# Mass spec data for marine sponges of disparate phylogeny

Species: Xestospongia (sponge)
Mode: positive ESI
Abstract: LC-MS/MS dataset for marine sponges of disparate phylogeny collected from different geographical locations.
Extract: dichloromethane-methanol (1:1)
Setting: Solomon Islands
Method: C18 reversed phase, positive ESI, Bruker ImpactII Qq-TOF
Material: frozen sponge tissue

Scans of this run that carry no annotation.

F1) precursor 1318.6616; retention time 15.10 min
637.306	13
638.311	4
682.364	100
683.367	38
684.370	9
1318.661	4

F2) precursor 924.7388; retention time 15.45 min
254.145	12
267.268	40
268.272	7
341.305	47
342.309	10
359.315	9
386.276	18
386.778	8
387.276	93
387.778	44
388.275	47
388.775	18
389.274	9
507.283	15
565.429	45
565.931	31
566.430	100
566.931	66
567.429	55
567.930	31
568.430	14
745.584	8

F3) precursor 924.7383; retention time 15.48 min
254.145	12
267.268	37
268.271	6
341.305	41
342.309	9
359.316	9
386.276	15
386.777	6
387.276	89
387.777	42
388.275	42
388.775	17
389.274	8
507.283	15
565.430	43
565.931	30
566.430	100
566.931	65
567.430	54
567.930	29
568.430	14
745.585	7

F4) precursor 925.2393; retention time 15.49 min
254.145	10
267.268	37
268.272	7
341.305	46
342.309	10
359.316	9
386.276	16
386.777	7
387.276	87
387.777	42
388.275	43
388.775	18
389.274	8
507.282	15
565.430	43
565.931	29
566.430	100
566.931	67
567.429	57
567.929	31
568.429	15
745.585	8

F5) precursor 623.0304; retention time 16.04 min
393.970	53
413.976	28
455.988	27
475.995	23
477.990	37
540.007	97
558.017	34
623.032	100

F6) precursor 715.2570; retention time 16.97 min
115.086	6
184.073	30
308.305	3
363.077	3
381.087	3
711.616	6
713.560	5
715.259	100

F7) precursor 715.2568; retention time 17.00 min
115.086	8
184.073	33
308.307	5
711.618	7
712.621	4
713.558	6
715.258	100

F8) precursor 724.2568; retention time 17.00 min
115.087	6
415.110	3
627.172	3
629.168	2
667.201	11
668.205	5
669.201	5
683.233	100
684.237	31
685.232	46
686.235	12
721.607	4
722.612	2
724.259	26

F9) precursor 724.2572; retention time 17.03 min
115.086	5
415.109	3
627.169	4
629.169	2
667.202	11
668.204	3
669.200	4
683.233	100
684.236	30
685.232	44
686.234	13
721.608	3
724.258	27

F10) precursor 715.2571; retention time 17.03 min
115.086	9
184.073	24
711.618	7
713.560	5
715.259	100

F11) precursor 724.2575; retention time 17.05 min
115.087	3
415.111	3
627.169	3
667.200	11
668.204	4
669.201	5
683.232	100
684.236	31
685.232	44
686.235	11
721.608	3
724.258	23

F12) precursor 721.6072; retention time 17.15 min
115.086	20
116.071	4
415.110	5
667.200	11
683.233	100
684.236	19
685.232	10
721.609	16

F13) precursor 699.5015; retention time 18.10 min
91.054	2
111.044	5
119.085	100
120.088	13
129.055	5
135.080	5
653.443	13
654.445	5
699.502	13

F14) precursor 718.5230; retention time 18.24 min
115.087	5
125.096	18
137.094	6
185.117	12
195.101	100
196.105	11
197.118	7
303.196	5
321.206	24
325.274	5
657.514	6
718.526	7

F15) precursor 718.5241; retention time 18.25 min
125.096	17
185.117	15
195.101	100
196.104	10
197.117	9
289.180	5
303.195	8
321.206	22
322.209	5
718.524	5

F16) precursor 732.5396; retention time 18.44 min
123.080	2
125.096	16
137.097	2
185.117	9
195.101	100
196.104	13
197.117	8
303.194	2
319.188	3
321.204	13
322.209	3
566.550	3
567.553	2
732.540	5

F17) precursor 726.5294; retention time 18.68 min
91.054	3
111.044	5
119.085	100
120.089	9
129.055	6
133.065	2
135.080	5
681.472	9
682.476	3
726.530	26

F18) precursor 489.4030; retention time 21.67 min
224.201	3
234.186	2
236.201	10
238.216	4
248.200	6
250.216	8
252.231	4
447.394	6
448.397	3
453.784	4
457.379	4
459.394	7
469.379	3
469.415	4
471.394	13
471.795	3
472.398	5
473.410	10
486.413	8
487.392	15
487.425	100
489.405	59

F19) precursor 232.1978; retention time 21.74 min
70.066	2
81.070	1
84.081	1
93.070	1
95.085	2
96.081	6
110.097	2
166.159	1
180.176	1
194.190	4
195.181	3
196.170	3
206.190	3
208.206	5
209.195	12
210.185	5
220.206	1
222.185	4
223.193	38
224.199	3
230.201	26
232.198	100

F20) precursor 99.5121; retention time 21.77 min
69.994	7
74.938	11
76.933	6
77.998	6
78.999	69
79.997	31
83.997	33
84.995	11
87.004	6
88.004	100
89.002	38
90.001	5
97.010	25
98.001	21

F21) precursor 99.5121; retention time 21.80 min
68.994	6
69.993	10
70.991	5
72.937	10
74.937	13
76.933	6
77.999	17
78.999	73
79.997	25
80.996	5
81.937	5
82.997	5
83.997	30
84.945	5
84.995	10
87.004	14
88.004	100
89.002	37
90.000	5
93.002	5
97.010	32
98.001	19

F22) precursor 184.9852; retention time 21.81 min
84.946	7
97.969	49
98.961	61
99.969	23
100.957	18
113.964	9
114.956	100
115.964	44
116.952	29
116.972	56
117.959	15
117.979	13
118.967	18
126.967	71
127.975	17
128.963	23
130.951	12
139.988	9
141.958	31
143.959	68
145.955	21
161.969	14

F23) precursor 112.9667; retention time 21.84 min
69.994	6
70.942	5
70.992	4
71.940	36
72.937	100
74.937	6
78.999	61
79.997	33
80.995	4
83.997	22
84.995	15
88.004	64
89.002	35
90.001	6
93.002	4
97.010	19
98.002	16
98.962	15
98.998	7
100.013	4
100.957	6
112.967	5

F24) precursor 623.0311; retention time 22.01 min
190.158	12
269.937	8
289.943	11
291.938	8
331.953	16
351.961	10
379.313	8
393.972	24
413.977	19
415.972	18
455.988	23
457.984	8
475.993	24
477.990	36
540.006	77
541.007	9
558.015	27
623.032	100

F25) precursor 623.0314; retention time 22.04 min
190.160	8
289.944	9
331.953	14
351.962	8
379.310	7
393.971	26
413.976	15
415.973	14
455.988	18
457.984	7
475.993	24
477.990	28
540.006	72
541.010	7
558.017	23
623.032	100

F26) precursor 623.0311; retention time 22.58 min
125.992	8
269.937	8
289.944	8
290.928	6
291.940	6
329.959	7
331.954	14
333.950	6
351.960	10
373.965	6
393.971	30
413.977	12
415.972	15
455.987	22
457.984	7
475.994	29
477.990	37
478.991	6
540.007	76
541.009	10
558.017	30
623.033	100

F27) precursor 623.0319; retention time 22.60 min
125.991	8
269.937	10
289.943	13
290.927	8
311.948	7
329.957	5
331.954	14
351.961	12
353.955	6
373.964	6
393.971	31
395.966	7
413.977	18
415.972	15
455.988	27
457.984	8
475.995	30
477.989	36
540.006	85
541.008	10
558.016	34
623.032	100

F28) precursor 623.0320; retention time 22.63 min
125.992	6
269.938	7
287.946	5
289.944	9
290.929	5
291.939	6
331.954	14
333.950	5
351.960	13
353.954	6
373.964	6
393.971	31
413.977	20
415.973	13
455.988	25
457.986	6
475.994	26
477.990	34
540.007	76
541.009	9
558.018	31
623.032	100

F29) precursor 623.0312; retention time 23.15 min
125.992	7
269.937	6
289.943	10
290.928	6
291.939	6
311.948	7
331.954	17
351.960	14
353.954	6
391.975	5
393.971	26
413.977	18
415.972	15
455.987	22
457.984	7
475.994	30
477.989	36
540.006	74
541.009	12
558.017	27
559.020	5
623.032	100

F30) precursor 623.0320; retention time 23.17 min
125.992	7
269.937	7
274.932	6
289.943	10
311.947	5
329.959	5
331.953	16
333.949	5
351.960	12
353.956	7
393.971	29
413.977	17
415.972	14
455.987	20
457.984	7
475.994	24
477.989	32
478.990	6
540.006	77
541.009	9
558.017	27
623.032	100
